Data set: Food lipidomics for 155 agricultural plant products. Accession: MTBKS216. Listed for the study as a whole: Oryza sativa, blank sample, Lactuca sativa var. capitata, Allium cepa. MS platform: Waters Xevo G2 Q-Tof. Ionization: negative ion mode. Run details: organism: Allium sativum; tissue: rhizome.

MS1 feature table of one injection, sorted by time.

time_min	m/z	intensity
7.78	243.897	1.9e2
7.79	974.768	1.6e2
7.79	195.809	4.2e2
7.79	139.009	1.4e2
7.79	957.772	4.4e2
7.79	106.040	2.1e2
7.79	157.930	1.3e2
7.80	219.845	4.4e2
7.80	863.685	4.2e2
7.80	101.934	1.6e2
7.80	169.875	1.4e2
7.81	144.882	3.5e2
7.81	286.755	1.6e2
7.82	160.847	1.2e2
7.82	146.967	2.9e2
7.82	137.034	2.2e2
7.82	162.837	1.2e2
7.84	319.226	2.4e2
7.84	195.811	3.3e2
7.84	142.881	2.4e2
7.84	201.955	1.5e2
7.84	320.713	3.0e2
7.84	749.631	2.8e2
7.85	146.878	1.4e2
7.86	322.712	2.4e2
7.86	199.801	2.0e2
7.86	255.825	2.6e2
7.86	240.872	1.6e2
7.86	318.721	1.1e2
7.87	697.478	3.5e2
7.87	749.616	2.8e2
7.87	231.931	1.4e2
7.88	219.843	3.7e2
7.88	243.902	3.0e2
7.88	101.935	2.3e2
7.88	121.041	1.3e2
7.88	189.862	1.6e2
7.89	696.456	3.9e2
7.89	197.812	3.6e2
7.89	320.714	3.1e2
7.89	123.054	2.0e2
7.89	430.624	1.1e2
7.89	121.029	1.2e2
7.89	245.901	1.0e2
7.89	134.038	1.6e2
7.89	257.817	1.3e2
7.90	324.712	2.2e2
7.90	672.478	3.4e2
7.90	146.881	9.9e1
7.91	199.806	2.8e2
7.91	187.942	2.2e2
7.91	195.816	1.9e2
7.91	150.065	1.1e2
7.91	157.932	1.1e2
7.92	146.962	3.1e2
7.92	672.465	3.0e2
7.92	106.040	1.3e2
7.93	162.069	1.2e2
7.94	257.820	2.8e2
7.94	696.463	2.7e2
7.94	148.046	2.0e2
7.94	124.049	1.1e2
7.94	322.716	3.0e2
7.94	152.043	1.9e2
7.95	144.876	1.3e2
7.95	245.951	1.0e2
7.95	144.884	2.4e2
7.95	121.043	1.8e2
7.96	197.809	2.8e2
7.96	139.006	2.0e2
7.96	962.760	1.4e2
7.96	300.198	1.9e2
7.96	697.493	1.9e2
7.97	963.765	2.7e2
7.97	123.058	2.1e2
7.97	100.935	3.2e2
7.98	142.882	2.4e2
7.98	106.039	2.1e2
7.98	157.937	9.8e1
7.99	320.712	2.5e2
7.99	123.053	2.4e2
7.99	961.773	2.8e2
7.99	669.447	1.8e2
8.00	146.877	2.2e2
8.00	973.798	1.3e2
8.00	697.478	2.6e2
8.00	146.967	2.4e2
8.01	100.932	4.5e2
8.01	162.064	1.1e2
8.02	148.053	1.9e2
8.02	141.023	1.3e2
8.02	672.454	4.0e2
8.02	971.793	3.4e2
8.02	226.897	1.3e2
8.02	696.459	2.4e2
8.03	142.886	2.8e2
8.04	120.055	1.4e2
8.05	320.719	3.7e2
8.05	106.040	2.2e2
8.05	124.052	1.3e2
